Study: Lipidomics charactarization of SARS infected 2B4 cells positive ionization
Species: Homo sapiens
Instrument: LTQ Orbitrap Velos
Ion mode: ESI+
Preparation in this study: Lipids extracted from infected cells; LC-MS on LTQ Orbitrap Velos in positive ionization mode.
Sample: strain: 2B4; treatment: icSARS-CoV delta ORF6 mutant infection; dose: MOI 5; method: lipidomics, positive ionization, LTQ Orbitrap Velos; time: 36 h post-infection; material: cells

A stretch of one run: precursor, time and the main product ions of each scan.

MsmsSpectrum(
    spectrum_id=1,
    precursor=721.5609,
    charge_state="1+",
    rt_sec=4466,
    mz=[184.104, 606.459, 597.468, 703.779, 661.466, 595.432, 704.625, 185.039, 596.582, 697.050, 366.450, 500.854, 617.423, 605.497],
    rel=[100, 63, 44, 41, 35, 34, 32, 18, 14, 9, 9, 8, 8, 8]
)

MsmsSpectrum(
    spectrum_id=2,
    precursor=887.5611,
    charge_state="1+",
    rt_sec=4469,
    mz=[627.662, 282.945, 605.555, 645.644, 869.562, 603.410, 602.651, 343.320, 341.376, 630.623, 601.319, 283.981],
    rel=[100, 58, 39, 9, 8, 7, 6, 4, 4, 4, 4, 3]
)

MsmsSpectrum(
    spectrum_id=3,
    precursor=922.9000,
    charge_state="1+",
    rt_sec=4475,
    mz=[649.690, 551.597, 663.696, 905.691, 577.683, 621.730, 635.766, 904.671, 565.693, 523.573, 593.907, 677.888, 807.821, 888.225],
    rel=[100, 63, 49, 27, 26, 13, 12, 11, 10, 9, 9, 9, 7, 6]
)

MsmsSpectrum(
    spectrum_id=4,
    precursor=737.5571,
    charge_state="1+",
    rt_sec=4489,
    mz=[719.609, 263.237, 663.559, 475.367, 301.305, 185.061, 184.056, 484.518, 154.990, 601.571, 519.273, 584.445, 339.335, 464.519],
    rel=[100, 88, 72, 35, 28, 26, 25, 24, 21, 21, 21, 19, 18, 18]
)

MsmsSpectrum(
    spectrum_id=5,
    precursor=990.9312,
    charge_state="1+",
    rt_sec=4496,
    mz=[691.684, 577.534, 717.707, 605.586, 689.695, 663.674, 973.920, 579.607, 661.658, 633.683],
    rel=[100, 76, 75, 75, 66, 17, 13, 7, 3, 3]
)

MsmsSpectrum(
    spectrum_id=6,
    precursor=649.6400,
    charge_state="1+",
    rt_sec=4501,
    mz=[631.584, 632.598, 393.462, 392.415, 593.477, 375.457, 239.229, 211.216, 367.272, 175.197, 323.272, 364.372, 391.410, 253.273],
    rel=[100, 63, 60, 52, 47, 46, 43, 38, 28, 27, 25, 25, 24, 24]
)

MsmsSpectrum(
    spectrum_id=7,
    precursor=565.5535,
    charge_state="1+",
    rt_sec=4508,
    mz=[309.271, 565.550, 547.609, 253.258, 281.303, 291.313, 297.293, 239.251, 548.492, 169.185, 197.181, 141.158, 155.199, 183.152],
    rel=[100, 71, 49, 40, 36, 33, 31, 30, 23, 20, 19, 19, 18, 15]
)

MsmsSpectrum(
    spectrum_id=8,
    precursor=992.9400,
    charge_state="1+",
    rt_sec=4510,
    mz=[691.700, 690.684, 606.592, 693.726, 607.588, 692.700, 719.721, 578.545, 605.594, 579.565, 976.091, 718.818, 689.698, 663.727],
    rel=[100, 70, 68, 66, 56, 52, 37, 27, 24, 22, 19, 16, 14, 11]
)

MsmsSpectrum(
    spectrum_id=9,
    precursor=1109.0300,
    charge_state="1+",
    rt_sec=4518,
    mz=[835.819, 834.817, 833.816, 836.608],
    rel=[100, 55, 11, 4]
)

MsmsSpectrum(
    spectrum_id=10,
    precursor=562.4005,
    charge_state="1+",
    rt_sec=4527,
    mz=[544.451, 545.384, 527.665, 280.309, 279.270, 502.186, 506.274, 326.287, 553.974, 526.414, 540.937, 351.662, 420.254, 421.735],
    rel=[100, 31, 21, 19, 18, 18, 15, 15, 14, 11, 10, 8, 8, 8]
)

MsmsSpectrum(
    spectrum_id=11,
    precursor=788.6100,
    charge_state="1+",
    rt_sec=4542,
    mz=[184.043, 603.565, 771.712, 729.617, 745.612, 647.609, 185.147],
    rel=[100, 30, 6, 4, 4, 4, 3]
)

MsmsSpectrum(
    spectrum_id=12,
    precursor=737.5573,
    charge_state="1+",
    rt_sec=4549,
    mz=[263.252, 663.500, 719.712, 601.653, 475.421, 184.096, 613.782, 677.703, 583.604, 720.537, 493.389, 625.295, 457.194, 701.955],
    rel=[100, 54, 46, 31, 26, 25, 22, 16, 15, 14, 13, 12, 10, 10]
)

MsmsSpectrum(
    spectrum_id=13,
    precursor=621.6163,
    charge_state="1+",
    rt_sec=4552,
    mz=[309.379, 197.211, 239.202, 297.246, 621.625, 183.177, 225.194, 211.175, 169.188, 155.188, 603.521, 604.569, 253.290, 565.379],
    rel=[100, 74, 72, 66, 65, 51, 49, 39, 39, 38, 33, 33, 29, 26]
)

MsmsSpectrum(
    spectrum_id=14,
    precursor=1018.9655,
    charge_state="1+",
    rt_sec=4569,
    mz=[717.690, 605.578, 719.710, 633.611, 689.773, 745.792, 691.644, 1001.966, 663.718, 661.692, 635.678, 933.705],
    rel=[100, 90, 65, 34, 23, 15, 13, 9, 9, 7, 5, 4]
)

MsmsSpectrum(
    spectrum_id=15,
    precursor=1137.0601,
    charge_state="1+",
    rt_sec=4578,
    mz=[863.869, 862.867, 835.853, 834.812, 861.921, 833.948],
    rel=[100, 59, 31, 18, 11, 4]
)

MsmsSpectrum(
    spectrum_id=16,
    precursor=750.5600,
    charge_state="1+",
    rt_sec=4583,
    mz=[364.242, 390.271, 387.270, 732.582, 392.359, 361.248, 609.511, 707.676, 359.278, 626.649, 733.628, 365.282, 510.353, 184.079],
    rel=[100, 69, 54, 34, 33, 29, 16, 12, 12, 8, 6, 5, 4, 3]
)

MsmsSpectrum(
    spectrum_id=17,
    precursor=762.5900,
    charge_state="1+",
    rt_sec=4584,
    mz=[183.997, 577.497, 185.036, 186.045, 378.295, 744.631, 621.658],
    rel=[100, 23, 19, 13, 7, 4, 4]
)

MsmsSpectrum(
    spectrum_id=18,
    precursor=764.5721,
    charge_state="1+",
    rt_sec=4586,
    mz=[623.609, 493.493, 746.335, 705.547, 378.314, 184.073, 387.393, 521.652, 721.698, 629.610, 508.561, 463.371, 404.258, 579.489],
    rel=[100, 47, 32, 30, 27, 24, 14, 13, 11, 11, 10, 8, 8, 8]
)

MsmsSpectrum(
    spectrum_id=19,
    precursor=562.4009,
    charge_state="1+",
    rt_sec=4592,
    mz=[544.565, 545.556, 281.271, 312.360, 280.337, 527.301, 502.684, 461.438, 219.167, 503.374, 432.190, 303.165, 149.143, 326.314],
    rel=[100, 74, 24, 23, 23, 18, 16, 14, 13, 13, 11, 11, 11, 11]
)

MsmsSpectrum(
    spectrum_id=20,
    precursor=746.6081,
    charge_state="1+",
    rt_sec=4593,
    mz=[184.018, 605.601, 703.528, 728.845],
    rel=[100, 90, 15, 5]
)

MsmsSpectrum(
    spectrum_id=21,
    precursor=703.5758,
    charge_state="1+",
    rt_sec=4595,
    mz=[183.997, 685.556, 365.194, 364.209, 340.382, 339.303, 686.502, 569.122],
    rel=[100, 19, 13, 11, 6, 4, 3, 3]
)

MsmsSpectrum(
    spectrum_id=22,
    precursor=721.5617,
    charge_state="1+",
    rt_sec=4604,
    mz=[184.052, 595.404, 606.487, 661.553, 704.544, 185.093, 703.584, 580.560, 597.566, 469.199, 709.594, 596.388, 605.384, 615.742],
    rel=[100, 93, 55, 52, 38, 29, 27, 15, 13, 11, 10, 9, 8, 7]
)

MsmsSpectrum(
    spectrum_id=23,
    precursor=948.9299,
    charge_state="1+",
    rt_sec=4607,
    mz=[948.923, 931.820, 649.702, 629.616, 603.630, 689.698, 549.618, 677.699, 664.465, 675.911, 904.572, 621.277, 848.803, 913.782],
    rel=[100, 94, 72, 51, 48, 46, 32, 26, 26, 22, 20, 18, 17, 17]
)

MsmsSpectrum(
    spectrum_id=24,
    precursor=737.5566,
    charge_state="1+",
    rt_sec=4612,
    mz=[263.176, 663.468, 601.614, 719.672, 720.524, 301.149, 264.177, 493.567, 475.409, 613.554, 520.493, 566.628, 718.448, 695.377],
    rel=[100, 67, 34, 24, 16, 16, 14, 13, 12, 11, 10, 9, 9, 9]
)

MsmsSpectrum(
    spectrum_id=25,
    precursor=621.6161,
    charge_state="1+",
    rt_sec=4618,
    mz=[603.568, 309.358, 281.214, 604.713, 183.172, 565.487, 197.194, 325.363, 577.561, 347.372, 297.366, 529.459, 211.262, 491.747],
    rel=[100, 74, 60, 52, 52, 43, 38, 38, 35, 33, 27, 26, 24, 23]
)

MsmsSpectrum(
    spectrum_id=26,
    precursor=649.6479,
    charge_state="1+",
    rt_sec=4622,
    mz=[375.410, 393.392, 337.350, 297.229, 225.161, 239.213, 253.274, 183.230, 155.049, 631.737, 211.198, 169.164, 593.282, 267.247],
    rel=[100, 81, 53, 47, 38, 34, 30, 30, 30, 27, 27, 25, 22, 17]
)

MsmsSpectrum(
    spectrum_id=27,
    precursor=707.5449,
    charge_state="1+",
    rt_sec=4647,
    mz=[183.990, 689.691, 184.983, 186.038, 581.372, 690.517, 689.021, 647.477, 561.694, 580.334, 592.494, 583.710],
    rel=[100, 18, 14, 9, 9, 7, 7, 5, 5, 4, 4, 3]
)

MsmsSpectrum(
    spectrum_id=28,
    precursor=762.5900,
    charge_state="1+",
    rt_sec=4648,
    mz=[184.024, 184.984, 577.583, 186.011, 378.303, 621.545, 744.999, 745.912],
    rel=[100, 26, 19, 8, 7, 6, 5, 3]
)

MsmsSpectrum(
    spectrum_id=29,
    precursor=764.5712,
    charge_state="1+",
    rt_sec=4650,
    mz=[623.658, 746.542, 493.544, 705.585, 184.111, 387.335, 721.445, 627.592, 747.807, 663.301, 547.504, 652.349, 579.767, 378.402],
    rel=[100, 23, 19, 19, 12, 11, 10, 9, 9, 7, 7, 7, 6, 5]
)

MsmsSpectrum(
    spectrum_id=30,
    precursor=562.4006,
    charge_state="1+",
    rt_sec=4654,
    mz=[544.434, 545.444, 309.345, 311.306, 502.300, 472.510, 413.381, 475.124, 425.885, 256.287, 427.210, 279.290, 463.475, 506.223],
    rel=[100, 70, 27, 18, 16, 14, 13, 12, 11, 11, 10, 10, 9, 9]
)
